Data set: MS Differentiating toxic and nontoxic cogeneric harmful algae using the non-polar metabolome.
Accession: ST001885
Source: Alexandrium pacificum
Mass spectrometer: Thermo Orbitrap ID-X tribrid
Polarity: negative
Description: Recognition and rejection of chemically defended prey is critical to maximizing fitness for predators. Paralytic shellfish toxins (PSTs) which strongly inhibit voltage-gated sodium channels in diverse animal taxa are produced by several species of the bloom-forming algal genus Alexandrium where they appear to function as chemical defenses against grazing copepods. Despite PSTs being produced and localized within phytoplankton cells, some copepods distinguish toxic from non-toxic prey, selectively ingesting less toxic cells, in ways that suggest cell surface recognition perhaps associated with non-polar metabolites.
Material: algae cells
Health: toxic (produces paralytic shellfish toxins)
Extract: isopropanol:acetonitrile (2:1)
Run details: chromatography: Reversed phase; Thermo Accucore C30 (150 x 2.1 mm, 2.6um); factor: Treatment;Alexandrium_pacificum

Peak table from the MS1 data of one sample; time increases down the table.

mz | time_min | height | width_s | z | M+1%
841.656 | 4.80 | 2.7e5 | 8 | 1 | 70
856.540 | 4.80 | 2.5e5 | 5 | 1 | 27
1249.942 | 4.80 | 1.7e5 | 6 | 1 | 76
975.955 | 4.81 | 9.7e5 | 3 | 1 | 71
633.473 | 4.81 | 5.1e5 | 5 | - | -
769.547 | 4.81 | 3.7e5 | 8 | 1 | 50
523.474 | 4.81 | 3.0e5 | 16 | - | -
979.667 | 4.81 | 2.3e5 | 5 | 1 | 81
589.556 | 4.81 | 1.7e5 | 5 | - | -
1111.960 | 4.82 | 2.7e5 | 4 | 1 | 72
830.592 | 4.82 | 2.5e5 | 5 | 1 | 65
693.640 | 4.82 | 2.4e5 | 7 | 1 | 64
820.317 | 4.82 | 2.3e5 | 5 | - | -
173.436 | 4.82 | 1.9e5 | 12 | - | -
1125.664 | 4.82 | 1.9e5 | 6 | 1 | 38
1033.928 | 4.82 | 1.6e5 | 4 | 1 | 51
636.521 | 4.83 | 8.6e5 | 5 | 1 | 41
663.630 | 4.83 | 4.0e5 | 6 | 1 | 53
593.587 | 4.83 | 1.8e5 | 8 | - | -
1067.648 | 4.83 | 1.6e5 | 4 | 1 | 100
1275.958 | 4.83 | 1.5e5 | 4 | 1 | 117
842.555 | 4.84 | 4.3e5 | 5 | 1 | 46
549.490 | 4.84 | 3.5e5 | 4 | 1 | 43
844.571 | 4.84 | 2.3e5 | 6 | 1 | 55
1001.971 | 4.84 | 2.0e5 | 3 | 1 | 73
513.457 | 4.84 | 2.0e5 | 4 | - | -
737.569 | 4.84 | 1.6e5 | 6 | - | -
581.457 | 4.85 | 1.0e6 | 4 | 1 | 43
659.489 | 4.85 | 9.5e5 | 4 | 1 | 37
661.614 | 4.85 | 6.0e5 | 7 | 1 | 57
493.464 | 4.85 | 3.2e5 | 7 | - | -
771.484 | 4.85 | 3.0e5 | 6 | 1 | 48
998.514 | 4.85 | 2.4e5 | 4 | 1 | 58
649.460 | 4.85 | 2.1e5 | 3 | 1 | 60
689.500 | 4.86 | 3.7e5 | 6 | 1 | 68
779.547 | 4.86 | 2.9e5 | 6 | 1 | 56
705.640 | 4.86 | 2.5e5 | 9 | - | -
895.646 | 4.86 | 1.5e5 | 5 | 1 | 50
677.515 | 4.86 | 5.1e5 | 4 | 1 | 41
845.688 | 4.86 | 5.0e5 | 4 | 1 | 58
825.566 | 4.86 | 3.2e5 | 5 | 1 | 61
637.461 | 4.86 | 2.6e5 | 5 | - | -
655.515 | 4.86 | 2.3e5 | 4 | 1 | 51
773.558 | 4.86 | 2.1e5 | 19 | 1 | 43
773.467 | 4.86 | 1.7e5 | 5 | 1 | 45
1665.958 | 4.86 | 1.7e5 | 39 | 1 | 58
1301.973 | 4.86 | 1.4e5 | 3 | 1 | 120
903.582 | 4.87 | 7.2e5 | 4 | 1 | 64
785.536 | 4.87 | 5.4e5 | 5 | 1 | 57
568.494 | 4.87 | 2.1e5 | 3 | - | -
829.543 | 4.89 | 3.9e5 | 4 | 1 | 59
793.514 | 4.90 | 4.5e5 | 3 | - | -
469.030 | 4.90 | 1.5e5 | 9 | - | -
775.508 | 4.91 | 2.6e5 | 6 | 1 | 53
750.529 | 4.92 | 7.0e5 | 5 | 1 | 46
606.510 | 4.92 | 2.7e5 | 5 | - | -
810.276 | 4.93 | 6.1e5 | 5 | - | -
159.975 | 4.93 | 4.9e5 | 6 | - | -
156.981 | 4.93 | 2.0e5 | 6 | - | -
1107.703 | 4.93 | 1.6e5 | 6 | 1 | 84
624.521 | 4.94 | 5.5e5 | 4 | 1 | 38
991.631 | 4.94 | 2.8e5 | 15 | 1 | 78
715.496 | 4.94 | 1.7e5 | 6 | - | -
721.468 | 4.94 | 1.6e5 | 4 | 1 | 36
614.492 | 4.94 | 1.6e5 | 3 | - | -
622.505 | 4.95 | 1.9e5 | 6 | - | -
325.217 | 4.95 | 1.6e5 | 4 | - | -
652.484 | 4.96 | 7.7e5 | 4 | - | -
811.279 | 4.96 | 2.8e5 | 5 | - | -
1201.942 | 4.96 | 1.9e5 | 3 | 1 | 76
960.679 | 4.96 | 1.7e5 | 4 | - | -
627.465 | 4.97 | 4.3e5 | 6 | 1 | 34
666.531 | 4.97 | 3.3e5 | 5 | 1 | 49
609.473 | 4.97 | 2.6e5 | 4 | 1 | 25
961.682 | 4.97 | 1.8e5 | 4 | - | -
170.833 | 4.97 | 1.6e5 | 6 | - | -
291.008 | 4.97 | 1.5e5 | 43 | - | -
692.547 | 4.98 | 4.1e5 | 5 | 1 | 37
984.543 | 4.98 | 1.8e5 | 4 | - | -
983.539 | 4.98 | 1.7e5 | 4 | - | -
709.505 | 4.98 | 9.2e5 | 6 | - | -
699.476 | 4.98 | 5.6e5 | 6 | 1 | 56
673.460 | 4.98 | 3.3e5 | 6 | 1 | 41
830.637 | 4.98 | 1.9e5 | 6 | 1 | 52
756.579 | 4.98 | 1.8e5 | 5 | 1 | 43
870.548 | 4.98 | 1.6e5 | 5 | 1 | 48
654.531 | 4.99 | 2.1e5 | 5 | 1 | 45
823.483 | 4.99 | 1.9e5 | 6 | - | -
923.525 | 4.99 | 1.8e5 | 6 | 1 | 39
855.537 | 5.00 | 6.4e5 | 6 | 1 | 40
683.489 | 5.00 | 6.0e5 | 7 | 1 | 47
843.672 | 5.00 | 3.2e5 | 7 | 1 | 63
703.563 | 5.00 | 2.6e5 | 6 | - | -
700.493 | 5.00 | 1.6e5 | 6 | - | -
752.516 | 5.01 | 4.4e5 | 4 | - | -
710.508 | 5.01 | 4.4e5 | 6 | 1 | 25
629.500 | 5.01 | 2.1e5 | 6 | 1 | 43
704.567 | 5.01 | 1.9e5 | 4 | - | -
726.500 | 5.02 | 4.5e5 | 7 | - | -
824.486 | 5.02 | 1.8e5 | 4 | - | -
955.667 | 5.03 | 3.4e5 | 4 | 1 | 60
563.504 | 5.03 | 3.4e5 | 9 | 1 | 44
606.510 | 5.03 | 3.1e5 | 6 | 1 | 40
663.630 | 5.03 | 3.0e5 | 6 | 1 | 54
355.019 | 5.03 | 1.7e5 | 37 | - | -
674.536 | 5.04 | 3.1e5 | 9 | 1 | 51
1149.365 | 5.04 | 2.3e5 | 5 | 1 | 51
1025.710 | 5.04 | 2.3e5 | 7 | - | -
507.479 | 5.05 | 2.2e5 | 12 | - | -
706.563 | 5.06 | 4.1e5 | 6 | 1 | 52
999.535 | 5.06 | 4.0e5 | 6 | 1 | 70
739.516 | 5.06 | 2.0e5 | 10 | - | -
772.593 | 5.06 | 1.6e5 | 7 | - | -
248.961 | 5.07 | 2.9e5 | 9 | - | -
1069.663 | 5.07 | 2.5e5 | 4 | 1 | 76
651.568 | 5.07 | 2.1e5 | 5 | 1 | 33
675.630 | 5.07 | 1.8e5 | 9 | 1 | 59
747.590 | 5.07 | 1.7e5 | 6 | - | -
1326.977 | 5.07 | 1.5e5 | 4 | 1 | 106
533.459 | 5.07 | 1.5e5 | 5 | 1 | 50
817.599 | 5.07 | 1.5e5 | 4 | - | -
655.515 | 5.08 | 9.2e5 | 4 | 1 | 41
681.531 | 5.08 | 5.3e5 | 4 | 1 | 37
988.710 | 5.08 | 2.9e5 | 8 | 1 | 79
814.561 | 5.08 | 2.6e5 | 6 | 1 | 64
649.460 | 5.08 | 2.0e5 | 2 | - | -
1300.977 | 5.08 | 1.5e5 | 5 | - | -
635.598 | 5.09 | 6.6e5 | 6 | 1 | 46
771.484 | 5.09 | 5.6e5 | 6 | 1 | 48
716.524 | 5.09 | 4.7e5 | 7 | 1 | 45
771.589 | 5.09 | 3.7e5 | 7 | - | -
773.467 | 5.09 | 2.2e5 | 6 | - | -
767.579 | 5.09 | 1.9e5 | 4 | 1 | 37
493.463 | 5.09 | 1.5e5 | 7 | - | -
770.487 | 5.09 | 1.4e5 | 6 | - | -
605.587 | 5.10 | 5.6e5 | 6 | 1 | 54
1005.683 | 5.10 | 5.4e5 | 4 | 1 | 69
677.584 | 5.10 | 4.7e5 | 6 | 1 | 57
1301.974 | 5.10 | 4.1e5 | 5 | 1 | 94
993.647 | 5.10 | 2.8e5 | 14 | 1 | 73
818.592 | 5.10 | 2.8e5 | 6 | 1 | 58
698.540 | 5.10 | 2.2e5 | 5 | - | -
1273.981 | 5.10 | 1.9e5 | 4 | 1 | 97
651.458 | 5.10 | 1.7e5 | 4 | 1 | 55
757.563 | 5.10 | 1.6e5 | 20 | 1 | 60
651.520 | 5.10 | 2.1e5 | 4 | 1 | 51
607.603 | 5.10 | 1.8e5 | 7 | 1 | 62
703.599 | 5.11 | 3.9e5 | 4 | 1 | 44
639.484 | 5.12 | 8.6e5 | 4 | 1 | 43
1173.292 | 5.12 | 6.1e5 | 4 | 1 | 104
981.524 | 5.12 | 3.3e5 | 4 | 1 | 80
789.625 | 5.13 | 4.8e5 | 6 | 1 | 56
728.515 | 5.13 | 4.4e5 | 4 | - | -
685.505 | 5.13 | 3.0e5 | 6 | - | -
797.605 | 5.13 | 1.6e5 | 4 | 1 | 59
387.026 | 5.13 | 1.5e5 | 22 | - | -
779.652 | 5.14 | 6.5e5 | 4 | 1 | 60
719.656 | 5.14 | 4.1e5 | 18 | 1 | 57
844.607 | 5.14 | 3.9e5 | 4 | 1 | 68
799.482 | 5.14 | 1.7e5 | 3 | - | -
797.499 | 5.14 | 1.7e5 | 5 | - | -
345.104 | 5.15 | 2.2e5 | 28 | - | -
341.004 | 5.15 | 1.8e5 | 17 | - | -
774.465 | 5.16 | 3.7e5 | 4 | 1 | 44
728.475 | 5.16 | 2.8e5 | 4 | 1 | 51
811.552 | 5.17 | 4.1e5 | 6 | 1 | 76
1080.698 | 5.17 | 2.3e5 | 4 | 1 | 65
855.559 | 5.19 | 2.9e5 | 5 | 1 | 67
687.507 | 5.19 | 2.6e5 | 6 | 1 | 24
652.484 | 5.19 | 2.1e5 | 5 | - | -
627.465 | 5.20 | 8.8e5 | 4 | 1 | 36
653.480 | 5.20 | 7.8e5 | 5 | 1 | 50
613.331 | 5.20 | 1.7e5 | 6 | 2 | 67
259.002 | 5.20 | 1.5e5 | 10 | - | -
785.566 | 5.21 | 9.3e5 | 4 | 1 | 46
1227.670 | 5.21 | 5.6e5 | 6 | 1 | 73
753.556 | 5.21 | 2.5e5 | 4 | 1 | 53
1436.166 | 5.21 | 2.0e5 | 4 | 1 | 91
626.468 | 5.21 | 1.9e5 | 4 | - | -
831.572 | 5.21 | 1.6e5 | 3 | 1 | 70
817.504 | 5.21 | 1.4e5 | 3 | - | -
686.503 | 5.22 | 6.7e5 | 6 | - | -
584.525 | 5.22 | 5.1e5 | 5 | 1 | 45
695.503 | 5.22 | 3.3e5 | 4 | 1 | 45
649.514 | 5.22 | 2.3e5 | 4 | 1 | 43
853.554 | 5.22 | 2.1e5 | 4 | - | -
509.495 | 5.22 | 2.0e5 | 6 | - | -
749.534 | 5.22 | 4.9e5 | 4 | 1 | 35
781.563 | 5.22 | 2.8e5 | 9 | 1 | 56
844.571 | 5.22 | 2.4e5 | 3 | 1 | 47
511.485 | 5.22 | 2.3e5 | 4 | 1 | 31
800.553 | 5.22 | 1.7e5 | 5 | - | -
699.568 | 5.22 | 1.5e5 | 5 | 1 | 64
1253.974 | 5.23 | 6.0e5 | 6 | 1 | 78
983.540 | 5.23 | 4.3e5 | 6 | 1 | 70
571.497 | 5.23 | 3.6e5 | 5 | 1 | 26
1066.655 | 5.24 | 8.4e5 | 4 | 1 | 83
1014.509 | 5.24 | 7.5e5 | 4 | 1 | 65
1117.614 | 5.24 | 6.0e5 | 4 | - | -
1093.476 | 5.24 | 4.3e5 | 4 | 1 | 66
